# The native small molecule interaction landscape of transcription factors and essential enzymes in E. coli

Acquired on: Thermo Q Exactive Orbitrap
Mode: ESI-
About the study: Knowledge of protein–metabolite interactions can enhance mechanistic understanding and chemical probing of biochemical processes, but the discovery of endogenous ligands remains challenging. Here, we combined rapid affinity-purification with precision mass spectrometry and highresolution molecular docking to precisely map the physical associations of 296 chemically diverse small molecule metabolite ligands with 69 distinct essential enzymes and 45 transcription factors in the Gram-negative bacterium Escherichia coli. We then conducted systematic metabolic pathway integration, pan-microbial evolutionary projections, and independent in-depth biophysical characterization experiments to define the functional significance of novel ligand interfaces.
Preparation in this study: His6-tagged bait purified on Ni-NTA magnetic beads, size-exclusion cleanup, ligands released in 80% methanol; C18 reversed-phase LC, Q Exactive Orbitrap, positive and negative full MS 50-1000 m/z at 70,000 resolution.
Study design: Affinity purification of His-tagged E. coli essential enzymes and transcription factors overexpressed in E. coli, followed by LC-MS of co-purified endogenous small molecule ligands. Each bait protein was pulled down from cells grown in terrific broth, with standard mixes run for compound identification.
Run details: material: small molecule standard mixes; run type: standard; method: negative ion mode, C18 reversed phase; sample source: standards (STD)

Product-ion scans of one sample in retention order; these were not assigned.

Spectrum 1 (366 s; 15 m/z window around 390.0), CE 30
strong (>30%): 146.96 130.98 174.95 232.95 102.99 260.94 158.98
medium (5-30%): 132.98 204.95 160.98 118.97 248.92 262.94 131.98 276.92 164.93 234.94 378.88 385.19 261.94 117.00 104.98

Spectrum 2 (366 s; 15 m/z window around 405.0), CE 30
strong (>30%): 174.96 146.96 130.98 158.98
medium (5-30%): 132.98 288.94 160.98 276.92 102.99 248.92 118.97 274.96 220.93 117.00 389.25 131.98 402.91
weak (<5%): 159.98 164.93

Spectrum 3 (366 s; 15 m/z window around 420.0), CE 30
strong (>30%): 174.95 146.96
medium (5-30%): 130.98 304.91 158.98 132.98 276.92 118.96 160.98
weak (<5%): 288.94

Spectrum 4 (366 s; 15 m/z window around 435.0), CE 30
strong (>30%): 146.96 174.96
medium (5-30%): 304.91 118.96

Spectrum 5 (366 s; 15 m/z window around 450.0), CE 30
strong (>30%): 146.96 174.95 130.98 264.90 389.25 102.99
medium (5-30%): 382.86 310.87 118.97 236.91 276.96 410.85 354.86 83.05 59.01 325.19 274.96 158.98 328.88 290.94 424.87 87.01

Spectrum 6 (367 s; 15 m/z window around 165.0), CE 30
strong (>30%): 130.98 102.99 132.98 68.99 118.96 104.99
medium (5-30%): 146.96 131.98 103.99 86.99 90.97 136.93

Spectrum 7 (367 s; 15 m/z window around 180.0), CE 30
strong (>30%): 146.96 118.96
medium (5-30%): 174.96

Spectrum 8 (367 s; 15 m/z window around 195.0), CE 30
strong (>30%): 168.96 160.98 61.99 188.97 168.95
medium (5-30%): 154.95 182.98 118.96 178.93 57.03 132.98 195.03 102.99 186.97 180.97 135.01 59.01 191.11 91.02 153.02 150.94 128.98

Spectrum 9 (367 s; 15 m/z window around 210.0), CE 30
strong (>30%): 180.96
medium (5-30%): 182.96 144.01 204.03 181.97 152.97 197.99 188.97 134.96 162.95 130.98 160.98 102.99 208.96 174.99
weak (<5%): 207.01

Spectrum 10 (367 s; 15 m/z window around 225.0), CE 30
strong (>30%): 194.98 180.96 196.94 188.97 130.98 166.99
medium (5-30%): 102.99 178.93 196.98 195.98 158.98 148.97 132.98 202.99 182.96 160.98 152.97 181.97 174.99 189.97 176.97 196.99

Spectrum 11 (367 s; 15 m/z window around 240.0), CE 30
strong (>30%): 130.98 216.97 102.99 188.97 218.97 196.94
medium (5-30%): 158.98 146.96 217.97 190.97 174.96 117.00 160.98 132.98 210.96 89.01 189.97 202.99 74.99 204.95 104.98 131.98

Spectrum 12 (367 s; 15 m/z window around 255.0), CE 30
strong (>30%): 130.98 102.99 255.23 117.00
medium (5-30%): 158.98 230.98 188.97 202.99 120.95 214.99 132.98 131.98 145.00 89.01 174.99 146.96 103.99 232.95 104.98 174.96 160.98 232.98
